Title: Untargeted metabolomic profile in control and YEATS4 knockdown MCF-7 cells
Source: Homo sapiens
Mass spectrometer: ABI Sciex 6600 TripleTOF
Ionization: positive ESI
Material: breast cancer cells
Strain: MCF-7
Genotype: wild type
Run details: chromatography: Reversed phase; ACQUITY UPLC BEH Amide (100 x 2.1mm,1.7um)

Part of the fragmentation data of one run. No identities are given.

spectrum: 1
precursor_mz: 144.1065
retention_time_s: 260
mz_values: [84.082, 102.969, 58.978, 56.050, 43.955, 75.945, 57.036, 60.961, 70.063, 79.953, 85.027, 87.004, 41.026, 42.043, 43.020, 49.930, 54.019, 58.066, 61.944, 62.937, 68.055, 68.976]
intensity_values: [100, 46, 37, 28, 19, 19, 9, 9, 9, 9, 9, 9, 8, 8, 8, 8, 8, 8, 8, 8, 8, 8]

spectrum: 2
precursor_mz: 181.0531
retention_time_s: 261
mz_values: [98.978, 54.988, 71.952]
intensity_values: [100, 8, 4]

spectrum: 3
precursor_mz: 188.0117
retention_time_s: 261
mz_values: [98.979, 118.067, 56.965, 103.926, 71.953, 81.998, 115.055, 143.075, 146.066, 54.990, 91.059, 144.084, 146.920, 72.087, 86.959, 94.003, 100.079, 102.930, 170.070]
intensity_values: [100, 21, 12, 9, 7, 7, 6, 6, 6, 4, 4, 4, 4, 3, 3, 3, 3, 3, 3]

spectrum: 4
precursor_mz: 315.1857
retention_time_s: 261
mz_values: [104.110, 256.973, 98.978, 60.082]
intensity_values: [100, 5, 4, 3]

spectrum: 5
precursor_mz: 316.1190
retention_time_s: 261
mz_values: [98.978, 183.000, 104.108, 105.115, 112.996, 257.045, 201.013, 215.035, 58.065, 70.068, 86.094, 99.982, 164.124, 197.016, 213.053, 226.103]
intensity_values: [100, 36, 21, 9, 8, 6, 4, 4, 2, 2, 2, 2, 2, 2, 2, 2]

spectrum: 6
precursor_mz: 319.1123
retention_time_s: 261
mz_values: [188.010, 98.977, 56.966, 81.998, 102.954, 206.025, 112.009, 118.951, 170.057, 183.002, 93.998, 103.925, 109.995, 142.006, 70.984, 72.963, 104.107, 115.988, 116.994, 126.996, 144.020, 150.062]
intensity_values: [100, 37, 24, 23, 21, 16, 13, 13, 13, 13, 10, 10, 10, 10, 6, 6, 6, 6, 6, 6, 6, 6]

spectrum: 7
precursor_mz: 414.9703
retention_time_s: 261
mz_values: [256.973, 214.957, 270.065, 274.986, 284.138, 285.989, 48.915, 74.068, 98.978, 132.108, 154.076, 200.977, 214.008, 215.101, 243.051, 244.024, 258.182, 289.053, 291.170, 296.953, 312.091, 314.033]
intensity_values: [100, 11, 11, 11, 11, 11, 6, 6, 6, 6, 6, 6, 6, 6, 6, 6, 6, 6, 6, 6, 6, 6]

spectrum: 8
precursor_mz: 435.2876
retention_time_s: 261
mz_values: [218.148, 85.031, 159.068]
intensity_values: [100, 7, 6]

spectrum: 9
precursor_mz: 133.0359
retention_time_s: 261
mz_values: [61.012, 72.005, 87.102, 44.981, 58.995, 70.075, 44.052, 71.001, 41.041, 42.044, 53.039, 46.998, 57.060, 86.099, 43.057, 85.014, 40.027, 56.054, 57.990, 69.075, 77.009, 45.988]
intensity_values: [100, 90, 68, 50, 48, 46, 42, 27, 17, 17, 17, 13, 13, 13, 10, 10, 7, 7, 7, 7, 7, 3]

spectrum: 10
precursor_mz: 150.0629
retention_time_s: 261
mz_values: [61.012, 56.052, 74.025, 87.028]
intensity_values: [100, 68, 5, 4]

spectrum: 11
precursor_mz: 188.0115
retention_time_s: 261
mz_values: [61.012, 56.050, 118.067, 81.997, 103.926, 56.965, 74.027, 87.030, 91.056, 98.961, 115.055, 133.039, 170.064, 71.959, 72.944, 93.999, 102.057, 143.080, 146.069, 72.081, 74.989, 79.986]
intensity_values: [100, 81, 20, 19, 19, 19, 9, 9, 7, 7, 7, 7, 7, 5, 5, 5, 5, 5, 5, 3, 3, 3]

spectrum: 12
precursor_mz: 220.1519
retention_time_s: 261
mz_values: [85.029, 87.034, 86.033, 60.083, 57.035, 58.038, 59.040, 146.112, 90.057]
intensity_values: [100, 84, 48, 9, 4, 4, 3, 2, 2]

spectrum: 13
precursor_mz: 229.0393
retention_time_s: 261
mz_values: [81.998, 56.965, 103.925, 93.999, 86.959, 142.001, 79.984, 118.951, 85.031, 86.033, 98.958, 112.009, 146.923, 71.953, 100.941, 102.960, 109.995, 126.988, 139.987, 54.989, 70.073, 72.962]
intensity_values: [100, 67, 41, 28, 28, 25, 18, 18, 13, 13, 13, 13, 13, 10, 10, 10, 8, 8, 8, 5, 5, 5]

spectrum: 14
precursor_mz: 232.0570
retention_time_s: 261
mz_values: [85.031, 126.043, 82.999, 139.028, 61.011, 111.004, 187.030, 112.028, 56.050, 104.055, 156.022, 166.035, 118.952, 127.021, 138.047, 184.057, 56.967, 82.000, 87.031, 101.009, 113.011, 144.109]
intensity_values: [100, 50, 43, 40, 37, 35, 29, 25, 20, 20, 20, 20, 15, 15, 15, 15, 10, 10, 10, 10, 10, 10]

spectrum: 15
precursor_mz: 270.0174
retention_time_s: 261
mz_values: [104.111, 188.011, 82.000, 142.005, 109.992, 56.966, 102.953, 118.949, 103.926, 83.978, 93.998, 112.009, 86.961, 144.023, 115.987, 100.939, 72.961, 119.922, 206.027, 71.952, 60.083, 124.010]
intensity_values: [100, 42, 39, 32, 24, 21, 12, 12, 11, 6, 6, 5, 5, 5, 4, 4, 4, 4, 4, 3, 2, 2]

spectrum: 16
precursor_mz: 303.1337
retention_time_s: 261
mz_values: [104.107, 188.011, 56.966, 154.073, 172.040, 81.998, 98.979, 110.075, 142.005, 184.008, 193.125, 206.021, 243.059, 257.131, 286.103, 303.134, 60.047, 72.962, 114.991, 123.046, 126.027, 128.002]
intensity_values: [100, 100, 60, 60, 60, 40, 40, 40, 40, 40, 40, 40, 40, 40, 40, 40, 20, 20, 20, 20, 20, 20]

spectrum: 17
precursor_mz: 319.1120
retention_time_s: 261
mz_values: [188.011, 102.953, 118.949, 142.006, 81.998, 56.965, 206.021, 109.992, 170.052, 86.099, 119.960, 144.021, 243.967, 319.114, 70.982, 79.982, 86.962, 93.996, 96.011, 97.992, 100.939, 103.928]
intensity_values: [100, 21, 20, 20, 13, 9, 9, 7, 7, 5, 5, 5, 5, 5, 4, 4, 4, 4, 4, 4, 4, 4]

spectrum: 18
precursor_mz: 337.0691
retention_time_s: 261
mz_values: [188.011, 102.954, 81.998, 206.021, 142.005, 56.966, 144.018, 112.012, 118.949, 109.994, 115.985, 93.999, 337.064, 83.976, 119.960, 198.013, 103.926, 154.022]
intensity_values: [100, 21, 16, 12, 10, 9, 6, 6, 4, 4, 4, 4, 4, 3, 3, 3, 2, 2]

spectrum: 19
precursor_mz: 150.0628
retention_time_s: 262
mz_values: [61.014, 56.053, 74.027, 87.030]
intensity_values: [100, 61, 5, 5]

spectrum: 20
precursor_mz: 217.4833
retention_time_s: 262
mz_values: [85.031, 61.011, 60.082, 56.051, 57.034]
intensity_values: [100, 5, 4, 3, 3]

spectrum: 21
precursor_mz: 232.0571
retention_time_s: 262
mz_values: [85.031, 61.011, 83.002, 139.026, 126.045, 104.055, 111.007, 112.027, 56.051, 113.009, 60.083, 98.975, 138.049, 156.022, 184.051, 215.031, 44.980, 49.961, 57.035, 70.015, 87.026, 144.108]
intensity_values: [100, 14, 12, 12, 12, 7, 7, 6, 5, 5, 4, 4, 4, 4, 4, 4, 2, 2, 2, 2, 2, 2]

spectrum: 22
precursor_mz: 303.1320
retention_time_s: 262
mz_values: [257.136, 172.031, 213.139, 98.979, 104.054, 154.071, 188.012, 210.099, 243.049, 303.132, 56.046, 56.971, 61.011, 72.957, 78.020, 79.009, 85.032, 96.031, 102.983, 110.087, 111.021, 112.034]
intensity_values: [100, 60, 60, 40, 40, 40, 40, 40, 40, 40, 20, 20, 20, 20, 20, 20, 20, 20, 20, 20, 20, 20]

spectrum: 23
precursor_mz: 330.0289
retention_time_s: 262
mz_values: [188.010, 198.987, 102.954, 216.965, 98.977, 118.955, 144.018, 182.987, 195.042, 197.993, 206.033, 209.998, 270.017, 70.972, 72.961, 81.998, 109.995, 119.959, 140.988, 154.936, 156.935, 165.949]
intensity_values: [100, 60, 36, 36, 24, 24, 24, 24, 24, 24, 24, 24, 24, 12, 12, 12, 12, 12, 12, 12, 12, 12]

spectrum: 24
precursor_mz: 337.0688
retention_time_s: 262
mz_values: [188.012, 81.998, 56.965, 102.954, 206.029, 142.005, 144.020, 337.067, 118.946, 119.922, 103.928, 112.011, 71.955, 94.000, 109.992, 115.987]
intensity_values: [100, 20, 14, 14, 9, 8, 5, 4, 4, 3, 3, 3, 2, 2, 2, 2]

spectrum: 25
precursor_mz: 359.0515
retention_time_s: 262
mz_values: [359.057, 188.012, 240.996, 56.963, 257.981, 256.976, 98.975, 142.003, 150.068, 155.000, 165.980, 181.960, 198.035, 209.994, 301.165, 126.038, 126.958, 135.943, 140.990, 142.949, 143.993, 153.024]
intensity_values: [100, 63, 20, 16, 16, 12, 8, 8, 8, 8, 8, 8, 8, 8, 8, 4, 4, 4, 4, 4, 4, 4]

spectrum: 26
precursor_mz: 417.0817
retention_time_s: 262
mz_values: [417.080, 303.996, 286.037, 359.052, 202.946, 268.025, 295.945, 374.758, 376.030, 85.098, 117.882, 121.945, 172.954, 182.023, 194.033, 206.033, 208.027, 214.012, 217.031, 220.254, 223.016, 227.966]
intensity_values: [100, 19, 15, 11, 7, 7, 7, 7, 7, 4, 4, 4, 4, 4, 4, 4, 4, 4, 4, 4, 4, 4]

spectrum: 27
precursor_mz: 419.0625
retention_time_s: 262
mz_values: [288.008, 401.112, 71.087, 270.010, 359.060, 417.086, 328.372, 374.035, 133.036, 137.915, 145.122, 146.039, 149.031, 150.059, 188.027, 190.935, 194.005, 239.051, 240.743, 242.013, 244.025, 254.950]
intensity_values: [100, 100, 80, 60, 60, 60, 40, 40, 20, 20, 20, 20, 20, 20, 20, 20, 20, 20, 20, 20, 20, 20]

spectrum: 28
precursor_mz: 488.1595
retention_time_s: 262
mz_values: [488.162, 339.077, 346.004, 294.038, 323.086, 337.072, 347.074, 348.069, 356.043, 357.073, 419.080, 58.936, 76.071, 97.943, 132.102, 150.057, 172.050, 189.011, 194.189, 216.946, 263.726, 270.008]
intensity_values: [100, 31, 31, 12, 12, 12, 12, 12, 12, 12, 12, 6, 6, 6, 6, 6, 6, 6, 6, 6, 6, 6]

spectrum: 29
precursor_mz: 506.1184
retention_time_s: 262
mz_values: [506.119, 488.165, 341.091, 346.009, 348.064, 357.073, 375.093, 400.420, 46.059, 99.930, 130.111, 150.862, 196.109, 228.761, 244.047, 248.799, 252.905, 268.182, 290.250, 319.737, 339.069, 347.069]
intensity_values: [100, 5, 3, 3, 3, 3, 3, 3, 2, 2, 2, 2, 2, 2, 2, 2, 2, 2, 2, 2, 2, 2]

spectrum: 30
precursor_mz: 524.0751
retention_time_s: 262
mz_values: [524.082, 506.125, 375.088, 239.799, 359.044, 393.035, 448.032, 522.433, 88.097, 88.939, 106.857, 210.008, 213.265, 225.269, 234.056, 247.044, 268.847, 292.228, 303.967, 332.387, 335.974, 339.284]
intensity_values: [100, 25, 4, 3, 3, 3, 3, 3, 1, 1, 1, 1, 1, 1, 1, 1, 1, 1, 1, 1, 1, 1]

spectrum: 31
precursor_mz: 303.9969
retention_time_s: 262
mz_values: [224.005, 224.150, 102.957, 154.937, 172.950, 202.950, 223.753, 226.105, 227.008, 258.133, 286.060, 41.061, 45.938, 56.967, 66.985, 69.072, 91.057, 111.117, 156.015, 156.959, 178.834, 182.934]
intensity_values: [100, 100, 67, 67, 67, 67, 67, 67, 67, 67, 67, 33, 33, 33, 33, 33, 33, 33, 33, 33, 33, 33]

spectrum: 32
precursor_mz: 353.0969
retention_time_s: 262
mz_values: [188.015, 204.039, 67.983, 312.069, 82.000, 198.985, 353.093, 147.017, 176.041, 160.047, 182.987, 186.032, 206.023, 56.969, 71.957, 102.959, 103.928, 112.012, 118.949, 126.060, 138.063, 140.002]
intensity_values: [100, 95, 51, 22, 19, 19, 19, 15, 15, 11, 11, 11, 11, 8, 8, 8, 8, 8, 8, 8, 8, 8]

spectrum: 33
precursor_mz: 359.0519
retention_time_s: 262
mz_values: [359.049, 257.981, 98.974, 188.017, 240.996, 256.973, 301.158, 126.955, 170.057, 180.959, 181.962, 204.037, 210.085, 227.998, 339.067, 56.964, 81.997, 89.097, 102.959, 142.001, 143.974, 149.109]
intensity_values: [100, 23, 17, 17, 17, 17, 17, 12, 12, 12, 12, 12, 12, 12, 12, 6, 6, 6, 6, 6, 6, 6]

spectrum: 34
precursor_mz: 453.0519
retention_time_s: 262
mz_values: [435.047, 322.101, 304.141, 359.049, 362.014, 409.057, 70.027, 85.046, 91.938, 170.052, 175.012, 188.015, 189.019, 210.228, 256.940, 257.984, 270.948, 273.759, 274.004, 280.935, 285.780, 289.771]
intensity_values: [100, 54, 36, 36, 36, 36, 18, 18, 18, 18, 18, 18, 18, 18, 18, 18, 18, 18, 18, 18, 18, 18]

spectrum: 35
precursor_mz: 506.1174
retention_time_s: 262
mz_values: [506.119, 375.071, 357.041, 376.308, 435.033, 488.180, 504.568, 67.976, 115.929, 143.062, 163.107, 190.192, 263.957, 264.921, 298.972, 301.156, 312.069, 312.931, 318.911, 321.081, 325.389, 331.220]
intensity_values: [100, 5, 4, 4, 4, 4, 4, 2, 2, 2, 2, 2, 2, 2, 2, 2, 2, 2, 2, 2, 2, 2]

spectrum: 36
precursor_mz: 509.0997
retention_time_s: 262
mz_values: [506.129, 360.051, 451.074, 491.156, 61.039, 77.001, 93.130, 122.926, 133.055, 147.828, 165.060, 172.046, 194.031, 284.833, 291.167, 307.358, 323.885, 349.140, 356.940, 357.044, 358.964, 369.102]
intensity_values: [100, 50, 50, 50, 25, 25, 25, 25, 25, 25, 25, 25, 25, 25, 25, 25, 25, 25, 25, 25, 25, 25]

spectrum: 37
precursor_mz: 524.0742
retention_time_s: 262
mz_values: [506.119, 345.983, 375.079, 359.054, 74.038, 88.044, 166.089, 172.932, 187.134, 254.961, 272.779, 282.277, 290.827, 309.072, 322.059, 364.030, 369.985, 393.024, 401.973, 404.053, 406.044, 413.798]
intensity_values: [100, 35, 35, 23, 12, 12, 12, 12, 12, 12, 12, 12, 12, 12, 12, 12, 12, 12, 12, 12, 12, 12]

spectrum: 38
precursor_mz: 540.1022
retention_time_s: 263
mz_values: [540.106, 524.076, 506.113, 46.984, 89.908, 120.076, 141.819, 150.054, 167.052, 213.096, 274.790, 281.018, 282.223, 284.020, 295.169, 298.967, 312.710, 315.372, 345.983, 347.425, 350.307, 375.006]
intensity_values: [100, 29, 11, 6, 6, 6, 6, 6, 6, 6, 6, 6, 6, 6, 6, 6, 6, 6, 6, 6, 6, 6]

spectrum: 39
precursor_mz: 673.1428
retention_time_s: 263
mz_values: [524.069, 508.103, 135.861, 540.100, 542.064, 572.124, 588.128, 141.966, 148.966, 154.057, 159.010, 196.027, 198.235, 224.184, 224.974, 225.999, 241.002, 244.972, 251.308, 339.038, 339.240, 339.367]
intensity_values: [100, 24, 12, 12, 12, 12, 12, 6, 6, 6, 6, 6, 6, 6, 6, 6, 6, 6, 6, 6, 6, 6]

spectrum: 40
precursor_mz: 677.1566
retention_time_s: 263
mz_values: [194.033, 528.057, 58.952, 328.874, 384.079, 505.854, 617.179, 639.356, 177.990, 184.145, 253.113, 276.943, 278.275, 278.976, 283.324, 288.726, 291.124, 291.681, 292.098, 293.965, 297.865, 303.259]
intensity_values: [100, 100, 67, 67, 67, 67, 67, 67, 33, 33, 33, 33, 33, 33, 33, 33, 33, 33, 33, 33, 33, 33]

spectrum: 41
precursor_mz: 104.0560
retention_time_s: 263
mz_values: [60.083, 58.067, 44.052, 45.036, 59.074]
intensity_values: [100, 74, 37, 35, 7]

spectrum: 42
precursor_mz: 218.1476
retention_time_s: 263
mz_values: [85.031, 60.082, 57.034]
intensity_values: [100, 4, 2]

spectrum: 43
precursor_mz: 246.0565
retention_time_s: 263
mz_values: [85.032, 144.106, 57.033, 60.084]
intensity_values: [100, 3, 2, 2]

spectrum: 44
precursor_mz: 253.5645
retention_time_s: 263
mz_values: [56.966, 81.997, 102.957, 104.057, 142.005, 188.019, 50.970, 61.011, 75.031, 76.061, 78.023, 80.876, 83.982, 86.958, 89.036, 92.040, 93.999, 98.957, 110.001, 110.981, 118.952, 124.118]
intensity_values: [100, 75, 50, 50, 50, 50, 25, 25, 25, 25, 25, 25, 25, 25, 25, 25, 25, 25, 25, 25, 25, 25]

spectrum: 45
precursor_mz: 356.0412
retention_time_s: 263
mz_values: [256.976, 98.982, 231.000, 239.991, 273.120, 296.958, 315.065, 318.023, 56.965, 144.138, 144.868, 152.870, 153.862, 154.948, 161.994, 162.994, 188.023, 196.027, 197.152, 204.045, 206.990, 214.959]
intensity_values: [100, 16, 16, 16, 16, 16, 16, 16, 8, 8, 8, 8, 8, 8, 8, 8, 8, 8, 8, 8, 8, 8]

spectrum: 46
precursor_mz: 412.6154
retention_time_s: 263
mz_values: [270.017, 312.079, 347.076, 133.035, 188.013, 204.039, 256.978, 286.041, 331.066, 353.095, 40.064, 159.095, 174.015, 214.924, 246.026, 254.033, 265.301, 276.258, 280.918, 287.040, 309.040, 309.379]
intensity_values: [100, 100, 100, 67, 67, 67, 67, 67, 67, 67, 33, 33, 33, 33, 33, 33, 33, 33, 33, 33, 33, 33]

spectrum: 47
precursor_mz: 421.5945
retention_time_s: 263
mz_values: [347.076, 214.961, 293.705, 353.098, 356.056, 362.045, 366.345, 70.067, 72.077, 86.099, 91.013, 126.836, 135.076, 135.922, 143.104, 144.891, 150.062, 180.966, 185.088, 197.176, 227.990, 259.976]
intensity_values: [100, 50, 50, 50, 50, 50, 50, 25, 25, 25, 25, 25, 25, 25, 25, 25, 25, 25, 25, 25, 25, 25]

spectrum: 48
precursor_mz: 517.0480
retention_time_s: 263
mz_values: [517.044, 435.044, 359.049, 415.982, 76.091, 169.098, 185.969, 194.017, 228.931, 236.862, 256.940, 270.017, 346.017, 347.074, 356.038, 361.995, 365.879, 368.033, 399.118, 411.166, 412.886, 417.140]
intensity_values: [100, 60, 40, 40, 20, 20, 20, 20, 20, 20, 20, 20, 20, 20, 20, 20, 20, 20, 20, 20, 20, 20]

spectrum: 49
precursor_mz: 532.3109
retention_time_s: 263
mz_values: [532.312, 472.176, 143.026, 175.125, 271.193, 401.126, 402.224, 104.054, 245.095, 270.021, 329.223, 355.222, 412.897, 471.074, 491.175, 514.111, 168.049, 171.114, 184.149, 194.035, 206.144, 210.055]
intensity_values: [100, 9, 5, 5, 5, 5, 5, 4, 4, 4, 4, 4, 4, 4, 4, 4, 2, 2, 2, 2, 2, 2]

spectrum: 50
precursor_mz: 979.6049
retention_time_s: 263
mz_values: [979.611, 532.318, 420.070, 747.438, 886.699, 949.695, 161.140, 164.984, 187.038, 192.160, 200.224, 244.275, 285.730, 311.771, 322.280, 334.934, 335.078, 345.123, 346.393, 424.498, 461.518, 462.487]
intensity_values: [100, 6, 4, 4, 4, 4, 2, 2, 2, 2, 2, 2, 2, 2, 2, 2, 2, 2, 2, 2, 2, 2]

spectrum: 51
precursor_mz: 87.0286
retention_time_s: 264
mz_values: [40.029, 42.043, 41.039, 44.051, 58.056, 59.000, 71.002, 72.001, 75.968, 43.055, 46.996, 52.999, 66.949, 67.951, 69.885, 80.096, 84.085]
intensity_values: [100, 100, 50, 50, 50, 50, 50, 50, 50, 43, 43, 43, 43, 43, 43, 43, 43]

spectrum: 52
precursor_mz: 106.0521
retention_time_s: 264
mz_values: [44.052, 58.066, 60.084, 41.039, 45.037, 59.070, 62.091, 63.007, 65.039, 91.053, 47.039, 61.085, 73.084, 93.880, 42.925, 46.016, 48.971, 53.972, 56.049, 56.965, 58.926, 64.884]
intensity_values: [100, 100, 100, 67, 67, 67, 67, 67, 67, 67, 33, 33, 33, 33, 29, 29, 29, 29, 29, 29, 29, 29]

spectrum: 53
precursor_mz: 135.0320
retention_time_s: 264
mz_values: [46.072, 89.119, 44.052, 45.059, 43.052, 46.977, 53.038, 60.994, 63.007, 41.041, 42.047, 54.000, 57.066, 60.091, 105.888, 40.030, 47.982, 48.991, 62.020, 63.906, 68.011, 72.046]
intensity_values: [100, 81, 59, 45, 25, 16, 16, 16, 16, 8, 8, 8, 8, 8, 8, 7, 7, 7, 7, 7, 7, 7]

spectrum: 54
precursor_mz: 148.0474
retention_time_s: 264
mz_values: [74.008, 46.995, 102.004, 88.024, 60.083, 44.983, 52.018, 56.052, 79.943]
intensity_values: [100, 23, 12, 10, 6, 4, 4, 4, 4]

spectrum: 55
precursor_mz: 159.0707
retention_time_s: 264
mz_values: [98.977, 54.987, 115.059, 71.951, 130.066, 132.086, 142.065, 74.006, 117.062, 56.967, 76.930, 140.059]
intensity_values: [100, 36, 12, 12, 10, 8, 8, 6, 6, 4, 4, 4]

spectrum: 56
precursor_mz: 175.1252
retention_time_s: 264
mz_values: [70.066, 98.979, 60.060, 55.056, 71.955, 72.085, 88.021, 130.070, 132.044, 43.032, 56.049, 56.963, 69.059, 70.984, 74.967, 81.054, 82.051, 87.046, 102.017, 109.053, 116.075, 144.951]
intensity_values: [100, 21, 11, 5, 5, 5, 5, 5, 5, 3, 3, 3, 3, 3, 3, 3, 3, 3, 3, 3, 3, 3]

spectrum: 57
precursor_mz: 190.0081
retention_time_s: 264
mz_values: [70.066, 86.099, 43.019, 71.072, 78.003, 130.106, 131.038, 44.053, 56.970, 60.083, 60.962, 62.990, 81.997, 172.061, 41.039, 42.038, 47.001, 51.917, 56.053, 65.003, 65.945, 69.076]
intensity_values: [100, 60, 40, 40, 40, 40, 40, 20, 20, 20, 20, 20, 20, 20, 17, 17, 17, 17, 17, 17, 17, 17]

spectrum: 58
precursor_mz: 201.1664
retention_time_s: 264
mz_values: [98.977, 100.080, 120.082, 83.052, 155.046, 119.073, 128.969, 142.095, 111.004, 146.952, 54.988, 56.969, 59.929, 72.044, 92.059, 100.958, 101.981, 141.050, 58.068, 67.996, 72.885, 87.938]
intensity_values: [100, 50, 39, 32, 29, 24, 19, 18, 11, 11, 7, 7, 7, 7, 7, 7, 7, 7, 4, 4, 4, 4]

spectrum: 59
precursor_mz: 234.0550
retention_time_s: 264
mz_values: [155.079, 45.034, 111.047, 191.160, 98.981, 83.052, 99.982, 102.976, 141.027, 217.111, 47.954, 61.014, 70.070, 85.001, 87.033, 89.065, 101.069, 105.864, 112.030, 113.009, 114.029, 123.066]
intensity_values: [100, 80, 80, 80, 60, 40, 40, 40, 40, 40, 20, 20, 20, 20, 20, 20, 20, 20, 20, 20, 20, 20]

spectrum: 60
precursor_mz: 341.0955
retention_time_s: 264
mz_values: [214.959, 258.980, 98.979, 196.953, 210.087, 154.944, 188.013, 192.004, 216.966, 232.971, 60.951, 87.107, 102.974, 112.899, 115.109, 132.103, 165.984, 172.952, 191.162, 197.829, 198.981, 201.238]
intensity_values: [100, 34, 20, 20, 20, 14, 14, 14, 14, 14, 7, 7, 7, 7, 7, 7, 7, 7, 7, 7, 7, 7]

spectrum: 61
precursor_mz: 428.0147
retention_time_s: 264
mz_values: [346.011, 270.024, 214.955, 428.017, 150.064, 329.052, 86.097, 100.975, 102.973, 188.011, 196.947, 197.207, 219.044, 260.119, 267.039, 270.916, 276.980, 277.232, 280.123, 286.041, 296.949, 315.020]
intensity_values: [100, 52, 39, 39, 26, 26, 13, 13, 13, 13, 13, 13, 13, 13, 13, 13, 13, 13, 13, 13, 13, 13]

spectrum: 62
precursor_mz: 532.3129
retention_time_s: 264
mz_values: [532.315, 472.185, 143.023, 402.230, 122.126, 175.123, 217.107, 271.198, 329.230, 472.054, 514.299, 89.007, 96.867, 104.060, 124.143, 157.112, 241.292, 245.106, 256.976, 330.197, 343.009, 345.998]
intensity_values: [100, 16, 13, 9, 6, 6, 6, 6, 6, 6, 6, 3, 3, 3, 3, 3, 3, 3, 3, 3, 3, 3]

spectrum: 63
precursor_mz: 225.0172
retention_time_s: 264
mz_values: [83.000, 101.014, 111.006, 124.031, 96.084, 101.956, 44.050, 71.952, 78.984, 117.877, 119.020, 119.965, 121.993, 139.127, 142.036, 143.021, 165.145, 165.920, 144.075, 146.985, 147.930, 150.905]
intensity_values: [100, 66, 42, 24, 10, 10, 5, 5, 5, 5, 5, 5, 5, 5, 5, 5, 5, 5, 4, 4, 4, 4]
